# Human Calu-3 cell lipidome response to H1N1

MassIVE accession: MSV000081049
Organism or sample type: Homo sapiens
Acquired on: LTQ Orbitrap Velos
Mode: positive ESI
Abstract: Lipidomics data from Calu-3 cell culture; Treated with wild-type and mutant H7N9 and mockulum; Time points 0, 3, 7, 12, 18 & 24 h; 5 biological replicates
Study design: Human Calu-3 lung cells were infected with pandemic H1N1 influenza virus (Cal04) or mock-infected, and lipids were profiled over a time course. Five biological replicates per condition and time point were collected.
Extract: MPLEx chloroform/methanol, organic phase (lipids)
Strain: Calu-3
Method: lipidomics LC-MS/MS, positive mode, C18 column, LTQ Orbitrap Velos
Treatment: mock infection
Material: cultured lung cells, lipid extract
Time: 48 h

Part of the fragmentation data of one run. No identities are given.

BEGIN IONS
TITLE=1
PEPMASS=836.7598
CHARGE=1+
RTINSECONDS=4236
95.0846 25
109.0996 28
123.1163 11
184.0723 11
213.1614 21
285.2437 12
293.2237 27
311.2329 100
509.4874 14
537.4761 21
538.4810 46
563.4971 14
564.4979 27
566.5141 11
577.5010 13
578.5163 33
592.5271 23
697.4037 11
END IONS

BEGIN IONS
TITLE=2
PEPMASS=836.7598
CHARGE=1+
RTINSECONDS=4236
431.4524 15
509.5988 26
515.7743 16
516.4180 91
525.4427 41
801.7944 76
808.7006 100
END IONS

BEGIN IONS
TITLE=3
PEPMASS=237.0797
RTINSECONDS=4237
116.9667 47
134.9770 7
152.9873 2
195.0336 100
237.0802 12
END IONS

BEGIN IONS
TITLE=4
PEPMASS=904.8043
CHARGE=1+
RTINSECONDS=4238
95.0844 9
109.0997 4
121.0993 5
122.1023 3
123.1143 3
136.1188 3
184.0708 100
265.2508 6
266.2522 5
601.5061 9
602.5258 4
603.5176 17
604.5209 22
605.5281 19
606.5359 9
607.5406 6
623.4906 13
625.5104 3
END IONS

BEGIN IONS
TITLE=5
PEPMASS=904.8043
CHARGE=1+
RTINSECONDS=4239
595.5883 2
597.5129 4
599.5298 3
601.5570 9
602.5992 1
603.5844 8
604.6021 5
605.7025 5
606.5955 1
607.6517 1
623.5742 100
625.5526 39
649.5236 3
651.6724 5
845.7098 2
887.9415 7
END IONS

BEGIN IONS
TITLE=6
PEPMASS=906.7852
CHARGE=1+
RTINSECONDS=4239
95.0846 3
109.0999 3
121.0992 1
124.9982 3
135.1149 1
149.1308 1
184.0708 100
263.2318 1
265.2489 3
266.2523 1
601.5108 11
602.5147 18
603.5236 6
604.5288 9
623.4924 19
624.4955 24
625.5079 6
626.5116 10
END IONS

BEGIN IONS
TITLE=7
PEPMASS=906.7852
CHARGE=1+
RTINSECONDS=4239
595.6172 1
597.5931 5
598.6139 3
599.6361 3
600.6361 3
601.6207 8
602.5826 5
603.6271 4
604.7476 3
623.5820 100
624.5992 66
625.6028 44
626.5920 26
627.6764 2
649.6954 4
650.6722 3
651.6456 4
652.6993 3
END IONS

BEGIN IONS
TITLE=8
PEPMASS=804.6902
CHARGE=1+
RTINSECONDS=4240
266.8218 17
551.4266 31
553.0935 23
705.6833 17
707.5104 31
762.9073 53
780.3845 45
787.5800 27
791.2291 100
798.5687 26
END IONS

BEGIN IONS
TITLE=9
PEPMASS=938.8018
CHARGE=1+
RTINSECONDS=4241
91.0532 33
93.0689 34
95.0845 92
97.1001 37
109.0999 64
119.0842 34
121.0998 61
131.0839 36
135.1151 60
184.0709 40
203.1767 42
265.2491 41
339.2848 43
589.5106 55
591.5257 52
603.5272 39
617.5422 44
639.5259 100
END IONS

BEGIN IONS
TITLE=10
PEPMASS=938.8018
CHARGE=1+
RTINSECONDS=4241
593.7882 38
603.5114 28
609.5070 51
610.6147 28
630.7111 43
633.7323 27
653.7367 44
657.6097 56
668.7290 28
679.6794 27
682.6389 43
683.8489 25
818.1782 30
880.7671 47
896.9926 37
920.3209 91
921.0442 100
922.0597 42
END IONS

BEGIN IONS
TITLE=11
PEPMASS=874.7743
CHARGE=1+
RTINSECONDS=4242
313.3378 2
339.3948 2
547.6157 3
549.5258 9
551.5870 4
573.6167 5
575.5359 100
577.5380 69
601.5510 63
603.5699 41
604.5564 1
605.5618 2
629.5708 4
839.8483 9
857.7855 69
END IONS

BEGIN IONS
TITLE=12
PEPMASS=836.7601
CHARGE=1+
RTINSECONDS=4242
95.0845 28
97.1001 11
109.0999 22
111.1156 8
121.0996 7
123.1155 16
135.1151 7
151.1464 6
239.2338 12
265.2499 12
523.4651 15
537.4802 74
549.4796 23
551.4946 24
563.4955 100
565.5087 10
577.5115 50
591.5255 30
END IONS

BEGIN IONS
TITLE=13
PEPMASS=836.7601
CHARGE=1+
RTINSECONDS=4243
509.5963 3
523.6207 25
535.8640 3
537.5515 71
538.4885 7
549.6439 32
551.4960 25
558.6823 4
563.6312 100
565.5784 18
566.4030 3
577.6206 74
578.2986 3
579.7253 2
586.4220 2
591.7249 31
819.8889 17
820.6663 2
END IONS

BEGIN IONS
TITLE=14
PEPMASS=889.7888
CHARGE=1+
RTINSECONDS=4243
95.0845 22
97.1001 10
109.0998 14
111.1159 6
121.0998 12
123.1155 6
135.1149 13
149.1304 9
247.2400 5
265.2489 15
576.5004 9
589.5109 46
590.5149 100
592.5298 7
603.5261 19
604.5298 38
617.5430 6
618.5480 10
END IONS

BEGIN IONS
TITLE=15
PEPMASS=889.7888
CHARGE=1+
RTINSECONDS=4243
537.6544 4
563.6508 4
565.6899 4
576.6262 11
577.6207 4
589.5538 66
590.6121 100
591.5565 6
602.0211 5
602.7294 7
603.6411 22
604.6151 40
607.5969 4
609.6464 4
617.5543 8
618.6316 10
872.1071 8
872.9441 35
END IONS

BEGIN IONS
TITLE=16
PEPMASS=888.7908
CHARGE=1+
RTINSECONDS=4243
95.0845 17
97.1001 9
109.0999 12
111.1155 6
121.0997 11
123.1153 6
135.1151 12
149.1306 5
184.0706 5
247.2390 5
251.2340 8
265.2491 19
575.4957 11
589.5107 100
591.5247 6
601.5114 5
603.5262 42
617.5417 12
END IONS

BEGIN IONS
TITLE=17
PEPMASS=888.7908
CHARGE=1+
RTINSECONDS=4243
241.1853 7
493.4008 5
538.5316 7
561.7428 5
563.6406 5
573.6068 11
589.6289 100
591.8882 5
603.5637 62
605.5018 11
606.8802 8
609.4479 5
617.6969 12
634.6166 5
665.7025 5
853.7002 6
871.6532 44
872.2942 6
END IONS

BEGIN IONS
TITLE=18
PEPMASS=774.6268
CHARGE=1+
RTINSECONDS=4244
184.0577 100
388.3997 5
394.4760 7
490.4147 7
491.7195 4
492.5509 6
537.6490 4
602.6365 5
607.4510 5
651.4970 6
706.8105 4
711.8804 8
728.8038 7
731.8300 4
744.8187 20
756.6050 16
757.9412 7
765.8923 7
END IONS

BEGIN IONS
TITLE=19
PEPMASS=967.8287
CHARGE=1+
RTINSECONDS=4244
530.9908 14
627.6414 19
659.3438 16
661.6356 21
670.6552 19
684.6685 36
685.6104 48
686.6025 19
699.7003 18
710.8229 14
711.8053 21
854.0135 13
879.7015 14
924.5707 27
935.6012 29
949.1801 64
949.9818 100
951.0845 31
END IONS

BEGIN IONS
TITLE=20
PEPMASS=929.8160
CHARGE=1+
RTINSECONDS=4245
599.5131 4
601.6039 3
602.5887 4
603.6052 9
604.5646 19
605.5593 11
606.5847 6
627.6788 3
628.5756 12
629.5999 28
630.5612 35
631.5591 5
632.5566 5
645.4731 3
647.5431 5
673.6227 4
894.8364 11
912.8063 100
END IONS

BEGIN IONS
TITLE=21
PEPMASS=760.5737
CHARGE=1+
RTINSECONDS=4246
184.0565 100
381.2634 11
395.2578 10
473.3220 13
477.5788 35
478.4236 9
509.3698 9
536.3826 9
564.5594 13
619.6342 21
675.4841 9
702.2839 18
724.7397 41
727.9109 22
740.2733 23
741.6418 40
742.9685 23
757.2623 15
END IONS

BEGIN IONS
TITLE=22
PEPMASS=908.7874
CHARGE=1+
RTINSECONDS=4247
599.5575 14
600.6372 17
601.6490 20
602.5727 9
603.5840 6
604.6736 6
623.5729 18
624.5513 52
625.5261 100
626.5731 66
627.5706 35
628.5741 15
650.7172 10
651.6583 26
652.6823 19
653.5609 7
849.7086 9
891.9238 7
END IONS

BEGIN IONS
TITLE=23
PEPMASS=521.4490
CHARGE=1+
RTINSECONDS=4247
93.0688 18
95.0844 100
97.0638 3
97.1000 34
107.0842 17
109.0999 56
111.0788 5
111.1153 15
121.0996 44
123.1152 28
125.0948 5
127.1109 3
135.1150 41
137.1306 10
139.1104 6
149.1305 12
151.1458 3
163.1453 4
END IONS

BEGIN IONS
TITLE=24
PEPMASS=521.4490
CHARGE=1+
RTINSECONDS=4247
125.0470 30
135.0801 19
141.1477 15
173.0755 22
183.2379 35
211.1742 65
219.1772 45
237.2294 78
239.1857 29
255.2086 20
265.2262 100
275.1802 13
283.3108 25
285.3043 67
293.2402 17
313.3039 18
321.1858 14
465.6639 12
END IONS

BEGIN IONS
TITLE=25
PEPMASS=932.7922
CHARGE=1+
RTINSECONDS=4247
95.0846 8
135.1151 3
184.0709 100
265.2495 4
600.4974 4
603.5261 5
604.5307 11
624.4987 7
625.5077 9
626.5120 10
627.5253 15
628.5296 23
630.5396 4
649.5064 23
650.5113 41
652.5262 6
654.5468 4
676.5245 4
END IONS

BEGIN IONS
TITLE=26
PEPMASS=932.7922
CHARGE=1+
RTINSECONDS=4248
585.5554 5
587.6182 18
599.5300 9
611.5851 14
621.6257 7
623.6572 13
625.5774 37
626.5664 16
627.5759 7
649.5871 100
650.5762 41
651.5721 23
652.6851 7
675.6296 12
676.5916 6
677.7499 5
915.0118 8
915.8556 56
END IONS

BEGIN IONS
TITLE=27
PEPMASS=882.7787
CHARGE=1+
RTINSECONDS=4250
397.4180 14
443.5196 13
525.5631 22
527.5939 36
545.5518 26
599.6772 62
600.6342 26
601.6517 65
609.6274 14
612.7681 19
625.7014 13
626.7089 12
627.7014 47
631.9811 16
654.5376 17
715.6759 23
865.2484 40
865.9644 100
END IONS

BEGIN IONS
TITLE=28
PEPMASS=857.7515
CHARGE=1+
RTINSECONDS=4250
184.0261 2
313.3599 6
387.2910 2
485.8413 2
527.5668 11
545.5377 15
551.6401 2
573.4060 6
575.5560 22
577.6819 6
579.6338 3
583.5055 3
601.6129 100
603.6775 11
617.6019 4
629.7339 6
839.8767 45
840.8790 2
END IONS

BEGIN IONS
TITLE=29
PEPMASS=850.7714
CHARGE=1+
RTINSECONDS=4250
425.3679 13
533.5746 16
538.6755 46
551.6407 44
566.4965 14
569.5655 11
576.4945 14
577.5902 100
578.6772 11
582.5447 17
597.3606 20
617.3076 22
622.7169 22
623.7257 15
625.6981 17
791.8552 35
832.3951 20
833.6477 80
END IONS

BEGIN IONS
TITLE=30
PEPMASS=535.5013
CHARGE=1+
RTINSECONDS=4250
93.0688 6
95.0845 41
97.1001 100
107.0843 4
109.0999 25
111.1156 44
121.0998 13
123.1153 13
125.1308 4
135.1152 13
137.1302 5
149.1306 6
163.1455 2
168.0186 2
197.9988 3
211.2048 3
237.2202 3
484.3899 2
END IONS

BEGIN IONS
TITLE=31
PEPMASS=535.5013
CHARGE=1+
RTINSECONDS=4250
121.1369 9
135.1276 21
137.1100 11
141.1805 6
149.1364 7
151.1351 7
163.1741 15
165.1738 8
205.1928 14
219.1931 11
225.2026 12
233.2484 6
235.2781 5
237.3016 19
281.2800 31
289.2979 35
293.2975 9
307.3662 100
END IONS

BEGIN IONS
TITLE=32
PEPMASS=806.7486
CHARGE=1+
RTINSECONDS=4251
184.1225 100
209.0063 17
361.2708 14
408.4471 14
438.3715 16
521.6096 16
535.5135 24
549.3586 21
551.3621 12
552.6624 12
606.3556 19
626.5625 14
633.2786 18
682.7227 19
709.3026 26
763.6799 21
788.6708 48
789.8094 49
END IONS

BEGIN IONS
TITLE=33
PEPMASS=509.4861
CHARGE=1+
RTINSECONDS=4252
95.0844 54
97.1001 33
99.1157 10
109.0999 38
111.1157 24
113.1315 8
123.1155 25
137.1306 14
211.2025 42
229.2131 14
259.9338 6
269.2444 24
283.9532 6
324.9005 6
331.0295 7
450.9708 9
482.1537 7
509.4873 100
END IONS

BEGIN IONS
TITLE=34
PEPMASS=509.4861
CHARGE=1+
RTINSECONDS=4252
127.1345 21
141.0722 41
155.1530 26
169.1465 24
183.2068 20
211.2626 17
253.1593 7
269.2372 39
281.3014 100
297.2579 7
299.1810 4
302.2704 8
307.3305 4
308.3237 7
449.1907 7
451.0111 16
491.2876 36
492.3925 6
END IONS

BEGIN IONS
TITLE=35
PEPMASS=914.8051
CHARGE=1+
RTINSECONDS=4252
95.0845 44
97.1001 16
109.0999 30
111.1155 10
121.0998 28
123.1154 19
135.1151 25
149.1306 12
184.0712 20
263.2336 10
265.2490 21
279.2646 10
589.5112 20
601.5114 58
603.5261 18
615.5269 100
617.5422 51
629.5431 20
END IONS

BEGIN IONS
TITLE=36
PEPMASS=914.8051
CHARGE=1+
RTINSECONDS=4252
392.4801 66
435.4212 41
559.4787 27
578.9294 22
584.3092 64
589.5505 26
601.6573 20
632.9979 32
633.6510 21
634.6213 21
659.6812 31
660.6545 46
867.9030 35
878.1517 37
879.9263 38
896.1162 28
897.0261 100
897.9734 72
END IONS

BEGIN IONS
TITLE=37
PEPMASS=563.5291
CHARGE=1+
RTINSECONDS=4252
93.0689 10
95.0846 100
97.1002 65
107.0844 12
109.1000 60
111.1157 33
121.0998 40
123.1155 33
125.1311 7
135.1152 37
137.1308 16
149.1307 19
151.1464 12
163.1464 6
233.2234 9
239.2338 12
251.2340 17
265.2494 8
END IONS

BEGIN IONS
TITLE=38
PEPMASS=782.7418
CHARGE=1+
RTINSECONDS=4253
465.4569 6
495.5094 6
498.4069 5
509.4688 27
523.5878 8
534.1960 5
537.6157 19
599.6672 9
711.4933 8
722.9053 17
723.6132 100
724.5916 22
739.8967 5
740.6288 6
750.7985 9
754.6093 8
764.8333 41
765.6831 13
END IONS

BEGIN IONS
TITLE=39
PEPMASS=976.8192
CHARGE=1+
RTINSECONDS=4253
91.0531 57
93.0688 49
95.0844 100
97.1000 37
105.0686 41
107.0842 40
109.0998 59
117.0685 34
119.0841 42
121.0997 64
123.1153 28
131.0838 48
133.0994 35
135.1150 43
145.0994 30
149.1303 23
159.1148 19
631.5557 22
END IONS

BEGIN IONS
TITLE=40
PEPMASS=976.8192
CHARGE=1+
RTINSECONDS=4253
293.2090 3
311.2170 5
339.2677 1
367.3744 2
627.6172 1
629.6581 5
631.6155 100
632.6460 1
649.5441 13
651.5267 2
655.6104 4
675.5938 2
677.5694 12
941.9930 2
959.8612 33
END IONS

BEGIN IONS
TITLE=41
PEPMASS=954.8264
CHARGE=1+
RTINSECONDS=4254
91.0535 18
93.0684 19
95.0845 67
97.1001 24
107.0844 30
109.1000 47
121.0998 42
133.0999 20
135.1152 37
265.2495 36
266.2538 23
315.2617 18
603.5258 26
604.5303 62
605.5333 64
653.5376 19
654.5445 78
655.5496 100
END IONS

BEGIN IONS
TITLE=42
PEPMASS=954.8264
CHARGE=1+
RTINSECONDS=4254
316.3259 2
603.6195 8
604.6451 21
605.6249 16
607.6263 2
627.5870 4
629.6549 2
653.6193 9
654.6252 29
655.6376 28
656.6356 3
657.6187 2
671.6273 2
918.8494 2
919.9769 7
936.9146 30
937.8662 100
938.6368 3
END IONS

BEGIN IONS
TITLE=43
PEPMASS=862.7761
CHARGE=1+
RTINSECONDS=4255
535.4694 2
537.5278 2
549.4987 15
551.6152 2
561.5571 3
563.5691 100
564.4327 2
565.5276 4
575.5672 8
577.5436 75
578.4664 1
589.5216 59
591.5148 20
603.5200 12
605.5357 2
617.6097 7
827.9525 1
845.8046 26
END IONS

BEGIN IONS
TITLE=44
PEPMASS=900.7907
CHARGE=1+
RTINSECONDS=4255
289.3070 2
313.2507 2
339.3323 3
551.5073 17
573.6124 4
575.6055 9
577.5158 63
579.4707 3
599.6259 11
601.5339 38
603.5322 32
605.6531 5
627.5436 33
629.6073 8
631.5026 4
655.6926 3
865.8579 12
883.7753 100
END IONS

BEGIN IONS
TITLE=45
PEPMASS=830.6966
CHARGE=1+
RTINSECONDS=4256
184.0372 100
184.9252 9
326.0062 5
478.3311 5
487.3676 9
510.3223 2
516.0356 6
516.6833 2
533.5177 12
561.7336 4
566.6741 6
572.9872 4
574.7656 20
577.3948 16
578.4075 7
805.5619 7
811.6703 6
813.5186 12
END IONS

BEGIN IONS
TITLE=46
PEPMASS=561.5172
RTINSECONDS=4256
95.0845 28
97.1001 100
107.0845 4
109.1000 20
111.1156 55
121.0997 12
123.1155 15
125.1310 15
135.1152 11
137.1307 8
149.1303 7
163.1460 5
219.2080 7
237.2183 9
289.2863 4
295.2601 4
307.2956 6
561.5230 64
END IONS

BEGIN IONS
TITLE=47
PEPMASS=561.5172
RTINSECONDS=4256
121.0983 10
135.0225 19
137.0362 10
151.1320 10
163.1970 13
165.1782 7
177.1473 10
191.2046 12
193.0982 7
205.1994 11
207.1368 9
219.1906 10
233.2784 9
237.2146 17
289.2726 56
295.3481 9
307.2721 100
543.6802 7
END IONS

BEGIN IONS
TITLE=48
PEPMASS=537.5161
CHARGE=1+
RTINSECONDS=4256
95.0846 100
97.1001 59
98.1038 12
109.0999 57
111.1155 17
121.1004 8
123.1154 31
135.1158 7
137.1308 8
148.8494 5
169.8965 7
239.2368 7
261.7791 7
282.0486 6
282.2752 49
299.0582 10
368.0354 6
471.4424 6
END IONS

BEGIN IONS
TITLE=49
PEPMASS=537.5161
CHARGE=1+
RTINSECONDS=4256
113.0905 6
124.0967 19
141.1641 26
155.1404 22
163.1036 7
165.2026 7
221.1940 11
225.2329 99
226.2161 8
239.2183 76
257.0711 25
263.3081 34
281.2874 100
297.3650 14
309.3290 20
327.2785 11
461.5093 11
509.5829 11
END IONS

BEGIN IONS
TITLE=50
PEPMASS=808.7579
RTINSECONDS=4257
269.0275 20
337.2568 34
509.5327 18
537.6996 64
549.7145 35
555.7272 15
556.4449 34
583.5087 65
602.6010 14
628.6244 86
636.4978 36
646.8193 14
668.7465 15
692.5107 22
699.0095 17
749.6656 100
750.7905 74
791.3853 58
END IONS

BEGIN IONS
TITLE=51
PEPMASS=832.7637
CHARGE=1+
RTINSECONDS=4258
184.0531 100
329.1708 37
500.1985 14
604.6002 23
646.7845 24
710.4036 66
713.4196 46
762.5873 15
763.5092 39
790.0815 42
798.1318 13
815.0670 73
END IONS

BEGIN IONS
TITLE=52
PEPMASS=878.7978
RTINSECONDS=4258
95.0846 8
97.1004 4
109.1001 6
146.9799 4
184.0710 83
239.2336 4
247.2385 4
265.2499 8
266.2524 9
577.5116 26
578.5153 93
579.5182 100
603.5280 9
604.5316 35
605.5336 46
673.6400 8
695.6224 4
819.6134 21
END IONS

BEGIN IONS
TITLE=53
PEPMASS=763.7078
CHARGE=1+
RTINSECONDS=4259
95.0844 21
97.1001 80
100.1110 7
103.0744 10
109.0996 15
111.1156 46
123.1153 10
125.1311 12
145.1195 6
173.1510 5
184.0707 100
185.0743 25
186.0757 11
201.1821 79
229.2131 73
257.2439 38
495.4372 10
535.5030 6
END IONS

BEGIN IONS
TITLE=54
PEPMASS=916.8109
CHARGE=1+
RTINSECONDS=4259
559.2367 55
564.4659 29
574.8922 24
577.3109 25
588.5931 24
591.9340 27
597.5663 51
602.6116 23
603.9354 31
604.6864 39
615.6016 52
616.5222 23
617.6887 22
631.6234 58
633.6619 55
661.5490 100
793.9558 38
899.7466 60
END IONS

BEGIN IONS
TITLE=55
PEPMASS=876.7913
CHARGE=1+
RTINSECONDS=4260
95.0844 12
97.1000 6
109.0999 9
111.1154 3
121.0997 4
123.1152 5
135.1149 5
137.1306 3
149.1307 3
239.2333 5
247.2387 5
265.2491 16
313.2688 2
339.2848 3
549.4831 3
577.5108 100
603.5263 43
631.5554 2
END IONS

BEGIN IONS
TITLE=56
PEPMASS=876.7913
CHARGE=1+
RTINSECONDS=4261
549.5850 4
577.5458 100
578.2260 4
603.5676 33
605.6167 1
631.5832 2
859.7853 16
END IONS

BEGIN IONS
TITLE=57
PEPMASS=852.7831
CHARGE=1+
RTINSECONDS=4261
95.0846 20
97.1000 10
109.0998 16
110.1032 6
123.1155 9
137.1301 6
146.9798 6
184.0707 38
239.2343 13
240.2360 10
265.2506 8
266.2538 7
551.4940 23
552.4979 45
553.5018 53
577.5115 25
578.5144 86
579.5178 100
END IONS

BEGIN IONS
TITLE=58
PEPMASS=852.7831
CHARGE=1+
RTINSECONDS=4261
524.5877 6
525.5465 4
550.6469 3
551.5905 22
552.5963 55
553.5508 54
554.3076 1
577.5568 21
578.5991 78
579.6007 100
580.6553 1
581.6853 1
606.5911 4
607.7614 6
793.7314 2
834.6594 2
835.8323 17
END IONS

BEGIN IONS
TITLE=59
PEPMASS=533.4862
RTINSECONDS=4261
95.0844 35
97.1001 93
107.0842 6
109.0999 30
111.1155 46
121.1000 9
123.1155 16
125.1309 9
135.1151 10
137.1310 7
149.1303 7
151.1469 4
163.1441 3
191.1769 5
209.1890 3
217.1918 3
307.2924 4
533.4866 100
END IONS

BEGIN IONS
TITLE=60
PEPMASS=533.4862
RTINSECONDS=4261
135.1304 38
163.1943 19
191.1810 19
195.1777 12
209.1647 16
217.0935 36
219.1823 26
239.2874 13
253.1307 15
267.3040 15
279.2134 32
283.2732 24
289.3554 27
305.3121 22
307.2420 100
435.5223 14
491.4138 15
518.2205 13
END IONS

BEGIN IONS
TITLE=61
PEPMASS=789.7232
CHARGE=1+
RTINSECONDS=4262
184.0073 5
281.3090 7
293.3293 3
321.2953 4
459.5349 2
507.5023 31
509.5522 19
521.5039 18
533.6201 37
535.5393 67
547.6005 26
549.5733 4
561.5200 100
563.6475 26
589.5803 18
617.7091 3
715.8275 7
771.7092 19
END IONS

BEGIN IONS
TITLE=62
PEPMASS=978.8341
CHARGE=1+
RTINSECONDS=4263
574.5559 7
576.6626 2
601.6234 2
603.5990 15
629.7131 11
631.6260 20
632.7241 5
633.6538 4
651.5803 19
653.6080 5
655.6541 2
678.6964 2
679.7012 37
681.6085 5
918.7793 4
943.8740 4
952.2057 2
961.8136 100
END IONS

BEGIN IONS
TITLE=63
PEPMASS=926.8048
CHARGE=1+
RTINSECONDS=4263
91.0532 28
95.0844 56
105.0686 26
109.0999 39
119.0842 30
121.0997 40
131.0840 28
133.0995 29
135.1151 30
203.1766 60
339.2847 51
341.3010 32
577.5102 44
603.5254 31
605.5422 100
625.5097 28
627.5258 57
653.5400 32
END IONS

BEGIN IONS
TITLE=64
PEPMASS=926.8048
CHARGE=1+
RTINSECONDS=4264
269.3165 3
287.1563 5
313.2833 3
551.6045 2
577.5798 16
579.5667 8
599.5864 5
603.5298 20
605.5524 78
606.3512 2
625.6398 27
627.5613 37
629.7714 3
653.5632 21
655.6570 3
891.8218 8
909.8428 100
911.0837 2
END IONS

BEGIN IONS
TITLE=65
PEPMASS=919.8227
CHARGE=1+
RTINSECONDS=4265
546.5469 18
577.5483 100
603.6557 38
604.7252 16
609.4406 28
615.6458 15
620.6815 23
625.5834 16
636.9362 16
637.5687 86
638.6163 18
639.6149 28
649.6954 16
663.4846 36
780.6621 16
860.0045 75
901.8936 39
902.9346 51
END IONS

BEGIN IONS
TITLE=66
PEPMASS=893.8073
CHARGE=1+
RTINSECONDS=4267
283.1653 28
373.3502 35
536.5476 47
555.5502 58
556.2505 51
563.7368 44
564.5975 82
565.5063 29
570.6063 41
571.5867 66
577.6094 32
591.6871 27
611.5883 100
613.0846 79
637.6644 66
665.5875 38
784.7037 28
875.8413 95
END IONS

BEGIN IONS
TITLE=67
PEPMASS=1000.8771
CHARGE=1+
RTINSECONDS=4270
478.2912 15
546.4908 100
609.9579 16
630.4762 21
649.5812 16
661.4677 40
704.5452 16
713.8740 36
729.7610 24
789.4641 17
914.2631 64
964.2362 44
972.5624 53
979.7008 17
982.2963 22
983.2373 23
984.9526 55
991.9843 60
END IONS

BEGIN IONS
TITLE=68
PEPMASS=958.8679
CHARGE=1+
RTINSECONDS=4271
574.4563 44
575.5996 29
578.6102 47
580.7467 31
605.4415 26
631.7865 53
653.9774 29
673.5541 29
674.6389 94
675.8143 93
676.6439 100
678.8192 25
702.4365 40
770.0372 36
920.8391 58
930.8774 27
939.1013 27
941.0334 60
END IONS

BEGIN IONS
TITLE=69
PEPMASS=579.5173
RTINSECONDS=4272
123.0781 9
149.1022 7
165.1547 8
222.2202 7
239.2313 57
240.2139 34
247.2534 22
248.2079 24
265.3003 86
266.2870 100
267.3047 15
313.3540 9
314.3100 7
322.3442 14
323.3249 5
486.8801 5
504.6593 20
505.5287 13
END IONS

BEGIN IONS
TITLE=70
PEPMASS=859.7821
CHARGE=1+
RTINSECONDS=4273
95.0844 40
97.1002 23
109.1000 34
111.1156 15
121.0996 16
123.1154 20
135.1154 16
137.1306 9
149.1303 13
184.0710 100
185.0741 26
186.0747 13
239.2331 7
313.2698 14
511.4806 8
529.4910 34
577.5060 7
603.5246 32
END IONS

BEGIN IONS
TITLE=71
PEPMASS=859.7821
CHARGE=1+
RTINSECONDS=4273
293.3086 1
313.3245 4
491.4743 1
529.5916 9
547.6512 4
549.6797 2
575.6835 3
577.5959 34
585.6337 2
591.6642 1
603.5735 100
604.6890 4
605.6766 1
631.6857 3
841.7677 10
842.7087 2
END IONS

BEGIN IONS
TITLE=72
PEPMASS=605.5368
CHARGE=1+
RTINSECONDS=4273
93.0689 26
95.0845 100
96.0879 22
97.1001 47
98.1035 12
107.0844 24
109.1000 62
110.1034 15
111.1156 18
121.0998 55
122.1031 17
123.1154 22
135.1152 48
136.1186 19
137.1306 8
149.1306 19
150.1340 9
605.5338 7
END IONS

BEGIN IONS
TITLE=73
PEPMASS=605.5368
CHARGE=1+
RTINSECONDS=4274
135.0214 9
149.0190 9
247.2152 24
248.2028 17
249.1812 7
265.2328 100
266.1984 88
267.2196 32
293.2633 21
321.2701 22
322.2729 22
323.2801 10
339.2968 12
340.3346 19
341.3419 13
349.2951 7
530.5455 17
531.5486 19
END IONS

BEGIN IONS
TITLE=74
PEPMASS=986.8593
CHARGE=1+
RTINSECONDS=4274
575.6373 50
578.6144 73
604.6099 96
645.5062 52
654.6274 49
657.8096 76
660.9167 64
678.3350 49
702.6221 93
705.4805 52
733.6051 71
852.0514 49
878.6674 44
927.3949 46
943.9880 46
950.3535 89
968.0707 99
969.0634 100
END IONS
